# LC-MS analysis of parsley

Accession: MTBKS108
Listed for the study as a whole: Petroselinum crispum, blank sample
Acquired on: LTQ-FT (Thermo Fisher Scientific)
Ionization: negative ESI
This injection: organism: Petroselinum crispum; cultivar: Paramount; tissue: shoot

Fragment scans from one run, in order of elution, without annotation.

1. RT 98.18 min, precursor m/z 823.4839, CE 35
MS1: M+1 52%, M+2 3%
m_z 786.806 | ab 100
m_z 787.551 | ab 91
m_z 805.827 | ab 48
m_z 804.449 | ab 41
m_z 777.714 | ab 30
m_z 777.109 | ab 26
m_z 794.982 | ab 24
m_z 805.146 | ab 23
m_z 786.195 | ab 23
m_z 806.559 | ab 17
m_z 788.419 | ab 17
m_z 781.403 | ab 16
m_z 492.170 | ab 16
m_z 554.926 | ab 14

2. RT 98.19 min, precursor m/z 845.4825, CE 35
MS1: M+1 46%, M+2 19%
m_z 699.547 | ab 100
m_z 780.991 | ab 22
m_z 553.550 | ab 13
m_z 681.517 | ab 8
m_z 535.469 | ab 4

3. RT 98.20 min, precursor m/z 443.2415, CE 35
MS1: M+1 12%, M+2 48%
m_z 387.386 | ab 100
m_z 425.420 | ab 76
m_z 353.357 | ab 64
m_z 293.149 | ab 38
m_z 407.382 | ab 27
m_z 255.142 | ab 24
m_z 398.733 | ab 22
m_z 388.764 | ab 20
m_z 313.339 | ab 17
m_z 355.239 | ab 15
m_z 375.098 | ab 14
m_z 371.361 | ab 11
m_z 296.937 | ab 11
m_z 413.385 | ab 10

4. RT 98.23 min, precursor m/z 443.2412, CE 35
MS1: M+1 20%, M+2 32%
m_z 387.385 | ab 100
m_z 425.229 | ab 41
m_z 407.256 | ab 36
m_z 293.083 | ab 30
m_z 389.378 | ab 26
m_z 381.441 | ab 23
m_z 353.354 | ab 17
m_z 355.427 | ab 16
m_z 371.457 | ab 15
m_z 398.884 | ab 12
m_z 425.973 | ab 11
m_z 413.412 | ab 10
m_z 327.688 | ab 10
m_z 415.356 | ab 10

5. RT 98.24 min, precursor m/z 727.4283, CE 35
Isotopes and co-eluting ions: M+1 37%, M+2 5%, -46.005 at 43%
m_z 580.989 | ab 100
m_z 709.660 | ab 76
m_z 708.851 | ab 72
m_z 580.063 | ab 60
m_z 680.933 | ab 57
m_z 681.772 | ab 43
m_z 291.271 | ab 41
m_z 664.546 | ab 34
m_z 491.490 | ab 32
m_z 241.260 | ab 31
m_z 575.050 | ab 31
m_z 685.728 | ab 29
m_z 405.206 | ab 25
m_z 501.220 | ab 21

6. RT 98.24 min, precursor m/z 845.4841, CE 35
m_z 699.596 | ab 100
m_z 781.106 | ab 36
m_z 553.520 | ab 18
m_z 681.556 | ab 8
m_z 535.562 | ab 5

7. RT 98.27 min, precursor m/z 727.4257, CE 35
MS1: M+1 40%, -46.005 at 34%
m_z 277.314 | ab 100
m_z 709.247 | ab 74
m_z 681.228 | ab 44
m_z 405.311 | ab 40
m_z 580.624 | ab 21
m_z 691.006 | ab 17
m_z 389.686 | ab 13
m_z 653.206 | ab 12
m_z 403.323 | ab 12
m_z 545.759 | ab 11
m_z 597.147 | ab 11
m_z 623.419 | ab 11
m_z 673.628 | ab 11
m_z 653.825 | ab 10

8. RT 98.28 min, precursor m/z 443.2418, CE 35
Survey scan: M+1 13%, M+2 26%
m_z 387.470 | ab 100
m_z 425.233 | ab 97
m_z 399.238 | ab 78
m_z 407.317 | ab 42
m_z 424.510 | ab 28
m_z 353.373 | ab 28
m_z 388.363 | ab 25
m_z 397.186 | ab 25
m_z 427.359 | ab 23
m_z 293.154 | ab 22
m_z 390.187 | ab 13
m_z 381.384 | ab 12
m_z 371.321 | ab 11
m_z 299.166 | ab 10

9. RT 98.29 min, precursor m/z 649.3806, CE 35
m_z 605.221 | ab 100
m_z 255.292 | ab 29
m_z 593.497 | ab 16
m_z 631.310 | ab 14
m_z 387.338 | ab 14
m_z 603.294 | ab 12
m_z 349.404 | ab 11
m_z 595.137 | ab 10
m_z 367.145 | ab 8
m_z 275.171 | ab 6
m_z 465.199 | ab 5
m_z 279.343 | ab 5
m_z 481.655 | ab 4
m_z 411.413 | ab 3

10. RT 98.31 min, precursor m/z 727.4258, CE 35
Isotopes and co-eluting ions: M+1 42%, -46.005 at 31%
m_z 405.417 | ab 100
m_z 277.324 | ab 97
m_z 709.391 | ab 84
m_z 652.857 | ab 35
m_z 580.811 | ab 33
m_z 580.161 | ab 31
m_z 645.747 | ab 29
m_z 708.545 | ab 25
m_z 667.532 | ab 23
m_z 671.484 | ab 19
m_z 643.376 | ab 18
m_z 449.547 | ab 17
m_z 690.692 | ab 16
m_z 712.270 | ab 16

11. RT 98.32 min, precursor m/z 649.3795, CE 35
m_z 605.242 | ab 100
m_z 255.282 | ab 27
m_z 631.247 | ab 21
m_z 595.435 | ab 20
m_z 349.293 | ab 16
m_z 387.246 | ab 12
m_z 603.303 | ab 7
m_z 593.468 | ab 7
m_z 589.665 | ab 5
m_z 585.158 | ab 5
m_z 235.021 | ab 4
m_z 565.013 | ab 4
m_z 563.411 | ab 3

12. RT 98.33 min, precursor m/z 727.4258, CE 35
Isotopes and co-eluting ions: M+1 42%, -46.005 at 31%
m_z 277.273 | ab 100
m_z 709.725 | ab 33
m_z 682.675 | ab 30
m_z 405.211 | ab 27
m_z 278.321 | ab 21
m_z 667.355 | ab 15
m_z 681.456 | ab 13
m_z 710.507 | ab 11
m_z 450.500 | ab 7
m_z 467.220 | ab 6
m_z 683.838 | ab 6
m_z 418.247 | ab 6
m_z 581.543 | ab 6
m_z 515.507 | ab 6

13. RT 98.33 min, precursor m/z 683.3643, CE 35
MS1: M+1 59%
m_z 255.251 | ab 100
m_z 383.225 | ab 48
m_z 665.723 | ab 30
m_z 277.305 | ab 27
m_z 665.024 | ab 20
m_z 445.828 | ab 18
m_z 449.442 | ab 17
m_z 446.480 | ab 16
m_z 623.469 | ab 15
m_z 647.533 | ab 15
m_z 430.298 | ab 14
m_z 660.988 | ab 14
m_z 447.340 | ab 14
m_z 637.474 | ab 12

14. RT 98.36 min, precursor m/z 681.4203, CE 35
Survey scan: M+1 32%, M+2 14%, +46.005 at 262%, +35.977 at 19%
m_z 251.268 | ab 100
m_z 211.080 | ab 86
m_z 447.252 | ab 67
m_z 429.356 | ab 59
m_z 663.628 | ab 33
m_z 637.214 | ab 14
m_z 487.007 | ab 12
m_z 635.505 | ab 12
m_z 662.899 | ab 9
m_z 652.608 | ab 8
m_z 543.556 | ab 8
m_z 621.541 | ab 6
m_z 249.235 | ab 6
m_z 591.783 | ab 6

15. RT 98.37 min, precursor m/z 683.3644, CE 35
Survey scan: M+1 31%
m_z 255.279 | ab 100
m_z 383.227 | ab 36
m_z 665.477 | ab 29
m_z 447.174 | ab 20
m_z 448.237 | ab 18
m_z 211.140 | ab 18
m_z 430.467 | ab 16
m_z 664.539 | ab 10
m_z 212.161 | ab 9
m_z 449.348 | ab 8
m_z 401.370 | ab 7
m_z 427.317 | ab 7
m_z 668.709 | ab 7
m_z 344.051 | ab 7

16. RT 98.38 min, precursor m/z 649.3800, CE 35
m_z 605.233 | ab 100
m_z 631.188 | ab 41
m_z 349.089 | ab 24
m_z 593.517 | ab 11
m_z 603.302 | ab 11
m_z 565.173 | ab 9
m_z 595.391 | ab 8
m_z 367.129 | ab 6
m_z 589.378 | ab 6
m_z 631.958 | ab 6
m_z 291.266 | ab 5
m_z 587.865 | ab 5
m_z 481.986 | ab 4
m_z 569.265 | ab 4

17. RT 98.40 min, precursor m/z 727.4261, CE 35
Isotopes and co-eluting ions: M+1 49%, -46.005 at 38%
m_z 277.281 | ab 100
m_z 405.364 | ab 28
m_z 682.589 | ab 25
m_z 291.205 | ab 17
m_z 609.663 | ab 14
m_z 423.357 | ab 12
m_z 710.464 | ab 11
m_z 709.556 | ab 10
m_z 667.679 | ab 7
m_z 712.073 | ab 7
m_z 447.459 | ab 7
m_z 683.532 | ab 6
m_z 424.139 | ab 5
m_z 723.687 | ab 4

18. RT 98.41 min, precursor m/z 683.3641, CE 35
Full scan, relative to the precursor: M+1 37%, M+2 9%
m_z 255.319 | ab 100
m_z 665.359 | ab 34
m_z 251.182 | ab 15
m_z 383.232 | ab 14
m_z 447.405 | ab 10
m_z 212.198 | ab 10
m_z 666.451 | ab 8
m_z 448.376 | ab 8
m_z 623.587 | ab 7
m_z 488.140 | ab 5
m_z 277.321 | ab 4
m_z 660.335 | ab 4
m_z 637.364 | ab 4
m_z 261.998 | ab 4

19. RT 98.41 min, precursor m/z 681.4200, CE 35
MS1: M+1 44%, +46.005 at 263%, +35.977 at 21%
m_z 211.112 | ab 100
m_z 251.229 | ab 76
m_z 429.415 | ab 63
m_z 447.370 | ab 61
m_z 637.376 | ab 20
m_z 635.512 | ab 19
m_z 417.491 | ab 13
m_z 253.190 | ab 13
m_z 663.292 | ab 12
m_z 605.104 | ab 10
m_z 454.663 | ab 8
m_z 487.266 | ab 8
m_z 499.583 | ab 7
m_z 545.424 | ab 5

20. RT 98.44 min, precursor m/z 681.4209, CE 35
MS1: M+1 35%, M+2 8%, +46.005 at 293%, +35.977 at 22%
m_z 251.227 | ab 100
m_z 211.222 | ab 100
m_z 447.199 | ab 57
m_z 429.234 | ab 41
m_z 417.428 | ab 15
m_z 253.057 | ab 14
m_z 627.532 | ab 12
m_z 663.171 | ab 10
m_z 607.580 | ab 9
m_z 649.102 | ab 8
m_z 546.141 | ab 6
m_z 637.482 | ab 6
m_z 411.385 | ab 6
m_z 623.538 | ab 5

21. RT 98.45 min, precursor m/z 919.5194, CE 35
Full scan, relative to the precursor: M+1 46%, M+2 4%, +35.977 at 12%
m_z 773.482 | ab 100
m_z 505.400 | ab 21
m_z 487.420 | ab 11
m_z 431.430 | ab 10
m_z 413.345 | ab 7
m_z 755.527 | ab 6

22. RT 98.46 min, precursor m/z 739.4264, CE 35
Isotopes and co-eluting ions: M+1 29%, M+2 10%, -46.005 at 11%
m_z 693.231 | ab 100
m_z 721.760 | ab 17
m_z 277.326 | ab 12
m_z 695.787 | ab 11
m_z 677.837 | ab 8
m_z 562.460 | ab 6
m_z 513.449 | ab 5
m_z 416.386 | ab 4
m_z 698.881 | ab 4
m_z 415.480 | ab 4
m_z 371.245 | ab 4
m_z 640.823 | ab 4
m_z 720.945 | ab 3
m_z 675.175 | ab 3

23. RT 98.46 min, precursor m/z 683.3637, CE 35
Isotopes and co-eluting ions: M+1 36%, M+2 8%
m_z 255.266 | ab 100
m_z 383.142 | ab 51
m_z 665.466 | ab 42
m_z 447.224 | ab 24
m_z 634.739 | ab 15
m_z 277.199 | ab 15
m_z 666.333 | ab 15
m_z 612.675 | ab 14
m_z 622.311 | ab 14
m_z 429.329 | ab 13
m_z 587.927 | ab 13
m_z 251.251 | ab 13
m_z 278.258 | ab 12
m_z 450.427 | ab 11

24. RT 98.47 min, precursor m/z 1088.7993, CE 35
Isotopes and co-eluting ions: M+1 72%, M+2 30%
m_z 1043.604 | ab 100
m_z 1042.630 | ab 70
m_z 759.479 | ab 46
m_z 1074.944 | ab 24
m_z 758.272 | ab 21
m_z 917.486 | ab 15
m_z 837.715 | ab 14
m_z 504.433 | ab 12
m_z 789.554 | ab 11
m_z 476.092 | ab 10
m_z 1047.795 | ab 8
m_z 788.531 | ab 7
m_z 713.833 | ab 6
m_z 512.297 | ab 5

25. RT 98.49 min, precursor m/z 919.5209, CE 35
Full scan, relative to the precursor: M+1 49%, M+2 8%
m_z 773.589 | ab 100
m_z 505.322 | ab 15
m_z 487.360 | ab 8
m_z 755.572 | ab 6
m_z 413.349 | ab 5
m_z 431.471 | ab 5

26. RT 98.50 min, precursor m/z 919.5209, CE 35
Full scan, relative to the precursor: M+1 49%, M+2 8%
m_z 773.503 | ab 100
m_z 774.597 | ab 58
m_z 505.389 | ab 18
m_z 431.303 | ab 8
m_z 755.606 | ab 7
m_z 506.381 | ab 7
m_z 413.418 | ab 7
m_z 487.502 | ab 7
m_z 756.392 | ab 5
m_z 488.501 | ab 4
m_z 432.339 | ab 3

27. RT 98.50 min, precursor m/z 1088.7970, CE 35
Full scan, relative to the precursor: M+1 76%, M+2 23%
m_z 1043.570 | ab 100
m_z 759.180 | ab 34
m_z 807.102 | ab 19
m_z 789.539 | ab 17
m_z 713.312 | ab 17
m_z 767.016 | ab 10
m_z 837.721 | ab 10
m_z 917.427 | ab 6
m_z 760.320 | ab 6
m_z 1071.882 | ab 5
m_z 941.951 | ab 4
m_z 667.435 | ab 4
m_z 1044.382 | ab 4
m_z 982.197 | ab 3

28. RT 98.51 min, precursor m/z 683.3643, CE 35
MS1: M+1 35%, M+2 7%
m_z 255.109 | ab 100
m_z 256.286 | ab 26
m_z 565.454 | ab 25
m_z 666.469 | ab 18
m_z 624.480 | ab 14
m_z 384.027 | ab 14
m_z 428.296 | ab 13
m_z 277.331 | ab 12
m_z 610.230 | ab 12
m_z 665.116 | ab 12
m_z 431.504 | ab 12
m_z 598.597 | ab 10
m_z 423.322 | ab 10
m_z 669.810 | ab 9

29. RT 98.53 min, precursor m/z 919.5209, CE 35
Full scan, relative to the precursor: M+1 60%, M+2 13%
m_z 773.531 | ab 100
m_z 505.453 | ab 18
m_z 487.416 | ab 10
m_z 431.406 | ab 9
m_z 755.569 | ab 6
m_z 413.349 | ab 5

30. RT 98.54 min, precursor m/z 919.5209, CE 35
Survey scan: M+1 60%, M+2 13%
m_z 773.523 | ab 100
m_z 774.605 | ab 62
m_z 505.382 | ab 24
m_z 431.393 | ab 9
m_z 487.364 | ab 9
m_z 506.389 | ab 8
m_z 413.362 | ab 7
m_z 755.558 | ab 6
m_z 488.457 | ab 4
m_z 432.261 | ab 3

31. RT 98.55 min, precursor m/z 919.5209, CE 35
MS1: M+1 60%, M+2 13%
m_z 774.595 | ab 100
m_z 775.539 | ab 48
m_z 773.678 | ab 27
m_z 506.396 | ab 12
m_z 505.419 | ab 11
m_z 487.490 | ab 10
m_z 488.332 | ab 9
m_z 431.377 | ab 6
m_z 507.341 | ab 5
m_z 432.426 | ab 4
m_z 756.785 | ab 3
m_z 489.558 | ab 3

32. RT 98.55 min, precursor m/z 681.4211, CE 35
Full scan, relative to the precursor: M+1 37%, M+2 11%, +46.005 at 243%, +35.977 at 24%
m_z 211.133 | ab 100
m_z 251.258 | ab 73
m_z 447.202 | ab 47
m_z 252.311 | ab 47
m_z 448.299 | ab 33
m_z 430.480 | ab 27
m_z 212.133 | ab 24
m_z 429.412 | ab 22
m_z 487.335 | ab 15
m_z 638.397 | ab 9
m_z 622.345 | ab 8
m_z 488.364 | ab 6
m_z 664.870 | ab 6
m_z 637.072 | ab 5

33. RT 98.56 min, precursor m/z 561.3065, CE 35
m_z 543.589 | ab 100
m_z 517.631 | ab 60
m_z 539.448 | ab 17
m_z 473.482 | ab 17
m_z 515.136 | ab 16
m_z 525.465 | ab 16
m_z 465.796 | ab 15
m_z 514.468 | ab 14
m_z 310.890 | ab 14
m_z 340.092 | ab 14
m_z 547.477 | ab 14
m_z 503.379 | ab 13
m_z 445.229 | ab 11
m_z 489.159 | ab 10

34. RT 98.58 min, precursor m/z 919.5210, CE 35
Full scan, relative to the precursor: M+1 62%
m_z 773.559 | ab 100
m_z 774.622 | ab 51
m_z 505.387 | ab 21
m_z 487.403 | ab 12
m_z 431.340 | ab 9
m_z 506.404 | ab 8
m_z 755.606 | ab 7
m_z 413.307 | ab 6
m_z 488.456 | ab 4

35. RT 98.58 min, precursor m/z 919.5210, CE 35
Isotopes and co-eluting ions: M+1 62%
m_z 774.559 | ab 100
m_z 775.577 | ab 37
m_z 773.502 | ab 21
m_z 506.424 | ab 13
m_z 505.329 | ab 11
m_z 432.369 | ab 7
m_z 488.429 | ab 6
m_z 487.441 | ab 6
m_z 413.436 | ab 5
m_z 431.516 | ab 4
m_z 414.406 | ab 4
m_z 756.547 | ab 4
m_z 507.440 | ab 4

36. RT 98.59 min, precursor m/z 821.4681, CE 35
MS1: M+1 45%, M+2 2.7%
m_z 775.277 | ab 100
m_z 802.864 | ab 97
m_z 289.344 | ab 66
m_z 757.240 | ab 50
m_z 777.486 | ab 36
m_z 245.207 | ab 27
m_z 249.209 | ab 22
m_z 493.106 | ab 20
m_z 580.410 | ab 15
m_z 737.126 | ab 15
m_z 491.296 | ab 13
m_z 579.292 | ab 12
m_z 790.613 | ab 12
m_z 803.866 | ab 11

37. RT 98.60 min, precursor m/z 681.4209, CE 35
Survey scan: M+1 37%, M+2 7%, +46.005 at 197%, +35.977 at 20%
m_z 211.184 | ab 100
m_z 447.122 | ab 60
m_z 252.211 | ab 53
m_z 251.261 | ab 49
m_z 429.202 | ab 34
m_z 430.287 | ab 33
m_z 448.240 | ab 28
m_z 212.133 | ab 18
m_z 636.320 | ab 9
m_z 252.996 | ab 8
m_z 646.461 | ab 8
m_z 637.925 | ab 8
m_z 654.324 | ab 8
m_z 418.839 | ab 8

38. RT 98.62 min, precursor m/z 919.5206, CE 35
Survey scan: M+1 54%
m_z 774.597 | ab 100
m_z 775.556 | ab 43
m_z 773.708 | ab 24
m_z 505.369 | ab 13
m_z 506.381 | ab 11
m_z 487.439 | ab 7
m_z 431.421 | ab 6
m_z 432.361 | ab 5
m_z 488.405 | ab 5
m_z 756.548 | ab 5
m_z 414.311 | ab 4
m_z 413.361 | ab 4
m_z 507.376 | ab 3

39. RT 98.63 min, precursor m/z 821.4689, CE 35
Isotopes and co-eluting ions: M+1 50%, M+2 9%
m_z 775.366 | ab 100
m_z 289.318 | ab 41
m_z 757.365 | ab 35
m_z 805.799 | ab 26
m_z 774.700 | ab 21
m_z 485.019 | ab 19
m_z 803.569 | ab 17
m_z 525.366 | ab 16
m_z 804.789 | ab 16
m_z 249.057 | ab 15
m_z 563.479 | ab 14
m_z 506.999 | ab 13
m_z 777.467 | ab 10
m_z 713.604 | ab 8

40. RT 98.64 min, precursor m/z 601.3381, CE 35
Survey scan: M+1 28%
m_z 179.046 | ab 100
m_z 583.469 | ab 19
m_z 582.674 | ab 17
m_z 542.645 | ab 8
m_z 555.215 | ab 7
m_z 557.297 | ab 6
m_z 584.346 | ab 5
m_z 577.176 | ab 5
m_z 269.170 | ab 4
m_z 363.129 | ab 4
m_z 570.552 | ab 4
m_z 585.581 | ab 4
m_z 571.771 | ab 4
m_z 475.468 | ab 4

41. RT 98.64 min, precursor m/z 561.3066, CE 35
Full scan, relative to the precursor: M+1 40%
m_z 543.467 | ab 100
m_z 517.441 | ab 57
m_z 507.516 | ab 36
m_z 467.472 | ab 34
m_z 483.167 | ab 34
m_z 431.476 | ab 28
m_z 499.425 | ab 27
m_z 343.181 | ab 26
m_z 524.779 | ab 25
m_z 436.218 | ab 22
m_z 404.710 | ab 19
m_z 493.726 | ab 19
m_z 477.446 | ab 19
m_z 506.537 | ab 19

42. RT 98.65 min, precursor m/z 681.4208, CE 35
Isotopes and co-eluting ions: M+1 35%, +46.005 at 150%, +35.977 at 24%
m_z 211.168 | ab 100
m_z 251.215 | ab 59
m_z 252.269 | ab 48
m_z 430.279 | ab 43
m_z 212.150 | ab 39
m_z 448.347 | ab 37
m_z 447.222 | ab 31
m_z 429.275 | ab 15
m_z 487.270 | ab 14
m_z 664.144 | ab 13
m_z 417.482 | ab 12
m_z 427.721 | ab 6
m_z 284.907 | ab 6
m_z 638.371 | ab 6

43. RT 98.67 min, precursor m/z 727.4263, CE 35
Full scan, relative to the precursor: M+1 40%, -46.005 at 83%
m_z 277.227 | ab 100
m_z 681.233 | ab 57
m_z 405.273 | ab 29
m_z 709.611 | ab 27
m_z 710.900 | ab 13
m_z 291.345 | ab 13
m_z 667.435 | ab 13
m_z 580.530 | ab 12
m_z 683.332 | ab 11
m_z 655.556 | ab 11
m_z 537.294 | ab 11
m_z 657.850 | ab 10
m_z 708.851 | ab 10
m_z 697.634 | ab 9

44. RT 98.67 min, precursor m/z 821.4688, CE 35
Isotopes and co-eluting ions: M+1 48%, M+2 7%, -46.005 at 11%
m_z 775.258 | ab 100
m_z 249.137 | ab 39
m_z 757.243 | ab 29
m_z 802.704 | ab 25
m_z 803.400 | ab 24
m_z 719.548 | ab 14
m_z 525.218 | ab 12
m_z 507.093 | ab 12
m_z 307.287 | ab 12
m_z 534.618 | ab 10
m_z 777.221 | ab 10
m_z 782.125 | ab 9
m_z 491.333 | ab 8
m_z 778.772 | ab 8

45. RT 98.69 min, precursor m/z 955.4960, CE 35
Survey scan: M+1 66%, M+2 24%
m_z 839.483 | ab 100
m_z 938.786 | ab 95
m_z 871.474 | ab 52
m_z 723.108 | ab 43
m_z 700.901 | ab 38
m_z 865.869 | ab 33
m_z 286.143 | ab 32
m_z 677.257 | ab 31
m_z 624.433 | ab 28
m_z 701.807 | ab 26
m_z 796.352 | ab 24
m_z 718.242 | ab 22
m_z 823.955 | ab 20
m_z 937.550 | ab 19

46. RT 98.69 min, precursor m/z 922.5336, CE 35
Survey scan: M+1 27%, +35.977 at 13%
m_z 775.572 | ab 100
m_z 776.545 | ab 39
m_z 774.583 | ab 26
m_z 506.467 | ab 12
m_z 507.432 | ab 12
m_z 505.353 | ab 10
m_z 488.339 | ab 8
m_z 489.360 | ab 6
m_z 773.767 | ab 6
m_z 433.345 | ab 6
m_z 757.625 | ab 5
m_z 414.288 | ab 5

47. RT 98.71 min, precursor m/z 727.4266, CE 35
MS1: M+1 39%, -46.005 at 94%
m_z 277.220 | ab 100
m_z 709.467 | ab 82
m_z 681.168 | ab 45
m_z 697.443 | ab 40
m_z 405.290 | ab 26
m_z 580.637 | ab 20
m_z 487.305 | ab 17
m_z 631.556 | ab 13
m_z 643.207 | ab 12
m_z 663.239 | ab 12
m_z 712.902 | ab 11
m_z 708.775 | ab 11
m_z 312.379 | ab 11
m_z 693.076 | ab 10

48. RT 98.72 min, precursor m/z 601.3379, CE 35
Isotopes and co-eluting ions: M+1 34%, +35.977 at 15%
m_z 179.003 | ab 100
m_z 583.463 | ab 23
m_z 582.548 | ab 22
m_z 564.348 | ab 12
m_z 529.551 | ab 9
m_z 586.277 | ab 8
m_z 553.787 | ab 6
m_z 557.105 | ab 6
m_z 555.202 | ab 6
m_z 585.442 | ab 5
m_z 429.420 | ab 5
m_z 414.725 | ab 5
m_z 341.108 | ab 4
m_z 363.363 | ab 4

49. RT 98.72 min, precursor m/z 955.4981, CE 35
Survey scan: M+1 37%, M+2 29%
m_z 780.999 | ab 100
m_z 936.910 | ab 77
m_z 911.549 | ab 68
m_z 939.290 | ab 64
m_z 783.728 | ab 38
m_z 563.770 | ab 37
m_z 760.158 | ab 36
m_z 695.145 | ab 35
m_z 624.170 | ab 29
m_z 588.580 | ab 27
m_z 463.702 | ab 24
m_z 919.855 | ab 20
m_z 289.231 | ab 20
m_z 508.192 | ab 20

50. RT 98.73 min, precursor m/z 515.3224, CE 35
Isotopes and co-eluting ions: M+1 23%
m_z 469.275 | ab 100
m_z 497.199 | ab 70
m_z 499.735 | ab 64
m_z 432.026 | ab 60
m_z 297.773 | ab 57
m_z 368.959 | ab 55
m_z 453.718 | ab 52
m_z 283.292 | ab 51
m_z 479.286 | ab 45
m_z 498.178 | ab 44
m_z 367.405 | ab 37
m_z 335.025 | ab 35
m_z 467.138 | ab 29
m_z 196.901 | ab 29

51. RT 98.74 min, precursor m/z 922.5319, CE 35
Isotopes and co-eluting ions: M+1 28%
m_z 775.616 | ab 100
m_z 774.783 | ab 44
m_z 776.693 | ab 31
m_z 507.428 | ab 13
m_z 506.357 | ab 9
m_z 505.487 | ab 8
m_z 773.582 | ab 7
m_z 489.425 | ab 7
m_z 488.464 | ab 6
m_z 487.314 | ab 5
m_z 432.320 | ab 5
m_z 431.334 | ab 4
m_z 757.488 | ab 4
m_z 413.365 | ab 4

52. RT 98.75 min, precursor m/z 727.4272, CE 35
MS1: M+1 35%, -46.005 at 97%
m_z 681.286 | ab 100
m_z 277.332 | ab 86
m_z 709.303 | ab 52
m_z 467.338 | ab 29
m_z 581.658 | ab 26
m_z 439.495 | ab 25
m_z 673.162 | ab 15
m_z 579.966 | ab 14
m_z 711.342 | ab 14
m_z 686.963 | ab 14
m_z 710.307 | ab 14
m_z 554.315 | ab 11
m_z 611.691 | ab 11
m_z 669.323 | ab 10

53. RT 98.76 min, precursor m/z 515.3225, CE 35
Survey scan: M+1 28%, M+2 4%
m_z 469.272 | ab 100
m_z 383.460 | ab 58
m_z 485.358 | ab 47
m_z 497.073 | ab 39
m_z 359.273 | ab 38
m_z 431.747 | ab 37
m_z 481.326 | ab 37
m_z 461.347 | ab 31
m_z 497.699 | ab 15
m_z 483.658 | ab 13
m_z 415.267 | ab 13
m_z 317.335 | ab 13
m_z 412.758 | ab 12
m_z 266.040 | ab 12

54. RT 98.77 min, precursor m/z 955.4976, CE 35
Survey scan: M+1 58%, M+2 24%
m_z 909.674 | ab 100
m_z 939.395 | ab 90
m_z 881.348 | ab 70
m_z 700.842 | ab 51
m_z 660.426 | ab 44
m_z 937.929 | ab 43
m_z 919.733 | ab 28
m_z 938.550 | ab 25
m_z 838.748 | ab 22
m_z 668.635 | ab 22
m_z 705.521 | ab 20
m_z 908.907 | ab 19
m_z 936.674 | ab 17
m_z 558.640 | ab 17

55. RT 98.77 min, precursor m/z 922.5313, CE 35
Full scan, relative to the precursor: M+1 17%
m_z 775.571 | ab 100
m_z 774.709 | ab 42
m_z 776.580 | ab 28
m_z 507.403 | ab 12
m_z 506.439 | ab 11
m_z 505.481 | ab 10
m_z 773.714 | ab 9
m_z 488.461 | ab 7
m_z 489.446 | ab 7
m_z 432.377 | ab 4
m_z 487.355 | ab 4
m_z 757.594 | ab 4
m_z 414.373 | ab 4

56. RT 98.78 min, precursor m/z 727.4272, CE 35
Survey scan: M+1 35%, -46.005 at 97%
m_z 277.317 | ab 100
m_z 682.479 | ab 84
m_z 710.486 | ab 59
m_z 709.636 | ab 45
m_z 681.470 | ab 27
m_z 598.539 | ab 21
m_z 405.044 | ab 14
m_z 668.464 | ab 13
m_z 610.764 | ab 12
m_z 537.300 | ab 12
m_z 674.095 | ab 11
m_z 517.161 | ab 11
m_z 643.220 | ab 11
m_z 489.441 | ab 10

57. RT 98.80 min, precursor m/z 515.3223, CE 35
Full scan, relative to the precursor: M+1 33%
m_z 496.778 | ab 100
m_z 497.534 | ab 91
m_z 435.444 | ab 72
m_z 423.379 | ab 41
m_z 512.135 | ab 37
m_z 453.739 | ab 35
m_z 451.414 | ab 31
m_z 425.231 | ab 31
m_z 185.140 | ab 30
m_z 365.112 | ab 30
m_z 469.318 | ab 28
m_z 179.115 | ab 23
m_z 473.812 | ab 23
m_z 371.343 | ab 21

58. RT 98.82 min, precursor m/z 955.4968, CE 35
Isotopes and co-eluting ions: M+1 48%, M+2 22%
m_z 938.557 | ab 100
m_z 852.617 | ab 40
m_z 816.262 | ab 33
m_z 730.790 | ab 31
m_z 855.896 | ab 30
m_z 701.067 | ab 30
m_z 626.586 | ab 27
m_z 804.904 | ab 22
m_z 565.073 | ab 22
m_z 942.454 | ab 21
m_z 936.761 | ab 18
m_z 477.198 | ab 17
m_z 825.427 | ab 16
m_z 614.486 | ab 16

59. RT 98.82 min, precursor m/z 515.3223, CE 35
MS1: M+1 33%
m_z 470.329 | ab 100
m_z 498.135 | ab 87
m_z 264.993 | ab 65
m_z 501.553 | ab 59
m_z 475.455 | ab 30
m_z 472.081 | ab 23
m_z 163.938 | ab 23
m_z 450.067 | ab 22
m_z 488.297 | ab 19
m_z 473.448 | ab 15
m_z 205.051 | ab 15
m_z 250.882 | ab 14
m_z 481.980 | ab 12
m_z 456.313 | ab 9

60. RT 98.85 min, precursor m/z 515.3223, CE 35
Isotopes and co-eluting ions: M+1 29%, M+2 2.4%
m_z 470.236 | ab 100
m_z 471.303 | ab 15
m_z 472.165 | ab 15
m_z 389.315 | ab 11
m_z 456.399 | ab 8
m_z 212.059 | ab 8
m_z 474.558 | ab 7
m_z 512.537 | ab 6
m_z 347.300 | ab 6
m_z 315.109 | ab 6
m_z 303.088 | ab 5
m_z 480.160 | ab 5
m_z 489.704 | ab 5
m_z 475.360 | ab 5
